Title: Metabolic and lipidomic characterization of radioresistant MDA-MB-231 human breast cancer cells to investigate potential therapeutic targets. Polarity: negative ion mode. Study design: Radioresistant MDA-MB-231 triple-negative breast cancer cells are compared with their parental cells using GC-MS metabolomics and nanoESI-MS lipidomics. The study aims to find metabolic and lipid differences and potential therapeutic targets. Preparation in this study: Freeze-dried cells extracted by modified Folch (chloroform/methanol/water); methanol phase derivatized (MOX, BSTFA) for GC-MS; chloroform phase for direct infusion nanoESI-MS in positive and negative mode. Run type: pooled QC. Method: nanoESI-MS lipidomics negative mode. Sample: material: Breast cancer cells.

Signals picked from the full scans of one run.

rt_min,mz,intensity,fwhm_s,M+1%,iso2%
1.79,508.8,4.1e3,2,-,-
1.79,1012.6,3.8e3,5,-,-
1.79,1064.8,3.4e3,5,-,-
1.79,1088.5,2.8e3,9,-,-
1.79,1063.1,2.8e3,4,-,-
1.80,789.4,7.1e3,14,-,-
1.80,597.4,4.2e3,15,-,-
1.80,861.6,4.2e3,7,-,-
1.80,1090.3,3.0e3,4,58,-
1.80,748.6,6.1e3,6,-,-
1.80,834.5,4.6e3,3,-,-
1.80,766.5,4.5e3,5,-,-
1.80,911.6,3.4e3,13,52,-
1.80,1041.8,3.3e3,17,69,-
1.80,550.3,3.3e3,1,-,-
1.80,533.1,3.2e3,9,-,-
1.80,643.0,2.9e3,3,-,-
1.80,619.0,2.9e3,6,-,-
1.80,511.1,5.7e3,10,-,-
1.80,783.9,4.2e3,6,-,-
1.80,626.2,3.5e3,9,-,-
1.80,588.0,5.5e3,9,-,-
1.80,805.5,4.1e3,10,-,-
1.80,774.5,4.1e3,6,-,-
1.80,634.2,3.6e3,18,-,-
1.80,591.4,3.2e3,6,-,-
1.81,864.6,3.4e3,7,-,-
1.81,816.4,3.3e3,6,-,-
1.81,1066.1,3.6e3,5,-,-
1.81,744.6,2.9e3,12,-,-
1.81,611.1,7.4e3,4,-,-
1.81,611.4,5.6e3,1,-,-
1.81,592.1,5.4e3,6,-,-
1.81,761.7,5.2e3,1,74,-
1.81,784.0,4.2e3,2,-,-
1.81,591.8,4.2e3,4,-,-
1.81,1040.6,4.0e3,7,-,-
1.81,749.6,4.0e3,5,-,-
1.81,622.8,2.8e3,3,-,-
1.81,718.6,6.0e3,4,-,-
1.81,595.1,6.0e3,6,-,-
1.81,758.9,3.9e3,5,-,-
1.81,598.2,3.5e3,9,-,-
1.81,1039.1,2.9e3,6,-,-
1.82,775.6,4.2e3,9,-,-
1.82,613.4,3.5e3,1,-,-
1.82,1039.4,3.5e3,5,-,-
1.82,885.2,3.3e3,1,-,-
1.82,1061.9,3.3e3,7,-,-
1.82,837.7,3.2e3,12,-,-
1.82,1086.6,2.8e3,4,-,-
1.82,539.1,7.0e3,8,48,-
1.82,578.3,6.3e3,2,-,-
1.82,538.0,6.1e3,5,-,-
1.82,576.3,4.0e3,3,-,-
1.82,834.3,3.9e3,3,-,-
1.82,1012.4,3.1e3,6,-,-
1.82,772.6,3.1e3,3,-,-
1.82,831.8,2.8e3,1,-,-
1.82,592.3,5.0e3,3,-,-
1.82,764.4,3.3e3,8,-,-
1.82,618.5,3.0e3,4,-,-
1.82,758.1,5.3e3,8,-,-
1.82,617.2,3.8e3,3,-,-
1.82,618.1,3.5e3,6,62,-
1.82,598.4,3.4e3,2,-,-
1.82,862.6,3.3e3,4,-,-
1.82,636.1,2.8e3,8,-,-
1.83,865.5,2.8e3,7,-,-
1.83,623.2,2.8e3,5,-,-
1.83,607.0,5.8e3,5,-,-
1.83,836.5,3.9e3,3,-,-
1.83,719.5,3.6e3,6,-,-
1.83,606.1,3.6e3,6,-,-
1.83,844.5,3.5e3,8,-,-
1.83,575.7,3.4e3,2,-,-
1.83,1088.6,3.3e3,7,64,-
1.83,509.9,3.2e3,4,-,-
1.83,1087.2,3.2e3,11,-,-
1.83,913.6,2.9e3,3,-,-
1.83,567.2,6.0e3,5,-,-
1.83,593.6,5.6e3,1,-,-
1.83,758.1,5.2e3,5,-,-
1.83,783.9,4.9e3,7,-,-
1.83,576.1,4.9e3,10,-,-
1.83,551.1,3.9e3,6,-,-
1.83,581.9,3.2e3,2,-,-
1.83,557.2,4.8e3,4,-,-
1.83,784.9,4.7e3,1,-,-
1.83,539.5,3.9e3,1,-,-
1.83,819.7,3.2e3,3,-,-
1.83,838.4,2.9e3,5,-,-
1.83,624.1,2.9e3,10,-,-
1.84,808.3,7.0e3,10,-,-
1.84,611.4,5.1e3,1,-,-
1.84,1068.4,3.6e3,6,-,-
1.84,722.6,3.5e3,6,-,-
1.84,889.5,3.2e3,4,-,-
1.84,616.8,2.9e3,1,-,-
1.84,1037.8,2.9e3,7,-,-
